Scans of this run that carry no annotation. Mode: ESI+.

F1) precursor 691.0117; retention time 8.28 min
{"msms": {"346.011": 100, "647.008": 89, "302.011": 75, "549.481": 48, "106.066": 47, "349.018": 38, "112.066": 36, "586.021": 36, "660.292": 36, "341.992": 35, "540.023": 34, "688.460": 32, "113.093": 32, "114.048": 30, "323.993": 30, "603.002": 30, "653.180": 29, "345.280": 28, "347.049": 28, "594.909": 27, "548.540": 26, "281.860": 26, "648.048": 26, "528.039": 25, "592.332": 25, "384.076": 24, "460.942": 24, "303.031": 23}}

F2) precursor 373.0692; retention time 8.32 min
{"msms": {"373.074": 100, "123.026": 17, "103.036": 14, "297.057": 12, "355.265": 9, "309.167": 4, "356.266": 3, "298.050": 3, "262.087": 3, "355.155": 2, "295.050": 2, "311.080": 2, "258.065": 2, "368.092": 2, "296.089": 2, "124.017": 2, "101.054": 2, "107.084": 2, "337.236": 2, "313.088": 1, "371.315": 1, "111.077": 1, "251.145": 1, "342.041": 1, "279.145": 1, "356.151": 1, "131.086": 1, "273.045": 1}}

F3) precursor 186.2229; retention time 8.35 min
{"msms": {"130.158": 100, "186.222": 29, "128.141": 16, "115.058": 15, "131.156": 14, "100.918": 11, "116.967": 9}}

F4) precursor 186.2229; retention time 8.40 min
{"msms": {"130.165": 100, "105.073": 23, "181.968": 16, "131.159": 15, "165.117": 8, "98.922": 5, "145.164": 5}}

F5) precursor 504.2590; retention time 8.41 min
{"msms": {"103.039": 100, "361.272": 95, "326.085": 36, "287.043": 30, "460.151": 26, "361.396": 24, "328.074": 23, "390.998": 21, "487.221": 21, "347.023": 20, "302.038": 19, "362.273": 17, "105.035": 16, "329.109": 16, "265.267": 16, "107.063": 15, "163.149": 15, "349.044": 15, "361.954": 15, "487.311": 15, "291.115": 15, "367.211": 15, "292.129": 14, "417.047": 14, "383.368": 14, "310.028": 14, "368.045": 14, "489.242": 14}}

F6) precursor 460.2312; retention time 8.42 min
{"msms": {"103.034": 100, "346.005": 28, "397.206": 26, "443.211": 22, "147.098": 16, "302.011": 15, "413.047": 14, "341.181": 14, "458.345": 13, "120.073": 12, "397.364": 12, "294.050": 10, "344.006": 10, "126.049": 9, "104.041": 9, "304.229": 9, "306.890": 9, "393.289": 9, "329.254": 8, "412.057": 8, "297.172": 8, "427.148": 8, "273.131": 7, "287.029": 7, "133.075": 7, "444.334": 7, "112.086": 7, "160.085": 7}}

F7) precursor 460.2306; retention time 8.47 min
{"msms": {"458.344": 100, "346.015": 28, "103.040": 28, "323.167": 14, "104.044": 14, "364.732": 12, "132.983": 11, "347.009": 11, "361.003": 10, "99.043": 9, "339.231": 9, "125.017": 9, "119.063": 9, "125.094": 9, "302.017": 8, "397.179": 8, "444.211": 8, "279.139": 8, "344.017": 8, "381.271": 8, "423.164": 8, "316.263": 7, "380.011": 7, "279.231": 7, "258.030": 7, "280.157": 6, "367.206": 6, "411.660": 6}}

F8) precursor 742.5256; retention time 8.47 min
{"msms": {"601.516": 100, "603.530": 82, "293.097": 69, "602.520": 39, "604.533": 33, "647.029": 12, "294.108": 12, "109.099": 10, "528.978": 7, "740.512": 7, "648.043": 7, "160.058": 7, "599.505": 6, "132.065": 6, "415.312": 6, "306.272": 5, "343.186": 5, "96.077": 5, "363.316": 5, "605.572": 5, "710.590": 5, "391.226": 5, "185.064": 5, "354.059": 5, "691.002": 5, "121.092": 5, "282.057": 5, "682.462": 4}}

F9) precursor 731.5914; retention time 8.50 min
{"msms": {"731.587": 100, "729.597": 22, "184.075": 8, "668.993": 7, "711.582": 6, "124.999": 6, "670.009": 5, "694.012": 5, "528.542": 5, "729.053": 4, "139.105": 4, "590.566": 4, "399.913": 4, "262.126": 4, "318.078": 4, "354.013": 4, "450.320": 4, "721.596": 4, "625.013": 4, "494.269": 4, "647.115": 4, "346.657": 4, "259.028": 4, "261.108": 4, "321.912": 4, "685.981": 4, "343.238": 3, "300.974": 3}}

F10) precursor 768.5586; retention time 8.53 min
{"msms": {"627.531": 100, "628.541": 39, "625.509": 21, "626.512": 14, "766.562": 9, "105.056": 6, "184.073": 5, "629.547": 5, "95.076": 5, "284.954": 4, "549.573": 4, "315.091": 4, "341.321": 4, "383.955": 4, "317.045": 4, "93.063": 4, "754.421": 4, "119.100": 4, "115.121": 4, "316.084": 4, "512.283": 4, "107.067": 4, "124.998": 4, "415.176": 4, "625.692": 4, "324.059": 4, "300.111": 3, "484.329": 3}}

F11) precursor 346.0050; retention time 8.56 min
{"msms": {"302.019": 100, "112.099": 96, "97.069": 34, "258.030": 23, "303.023": 21, "344.280": 15, "113.114": 10, "111.096": 10, "285.006": 8, "300.017": 7, "259.023": 7, "180.100": 6, "301.053": 6, "308.228": 6, "99.944": 6, "100.939": 6, "133.990": 6, "109.072": 5, "116.983": 5, "280.991": 5, "344.085": 5, "180.934": 5, "114.083": 5, "291.252": 5, "285.209": 4, "343.055": 4, "326.244": 3, "151.038": 3}}

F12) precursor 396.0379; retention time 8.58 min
{"msms": {"317.206": 100, "376.105": 79, "379.351": 72, "259.066": 70, "380.296": 68, "186.843": 67, "107.050": 63, "304.112": 61, "292.253": 60, "394.372": 58, "308.971": 51, "394.149": 49, "270.111": 46, "114.035": 39, "380.379": 39, "353.050": 33, "303.343": 18, "145.812": 12}}

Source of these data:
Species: Homo sapiens
Acquired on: micrOTOF-Q II
Study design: Metabolomics and lipidomics of cells infected with SARS-CoV-2 to find biomarkers of the inflammatory condition.
Method: HPLC-MS, micrOTOF-Q II
Title: Study on the metabolomics and lipidomics approach of cells infected by SARS-CoV-2 virus (Brazil)
Accession: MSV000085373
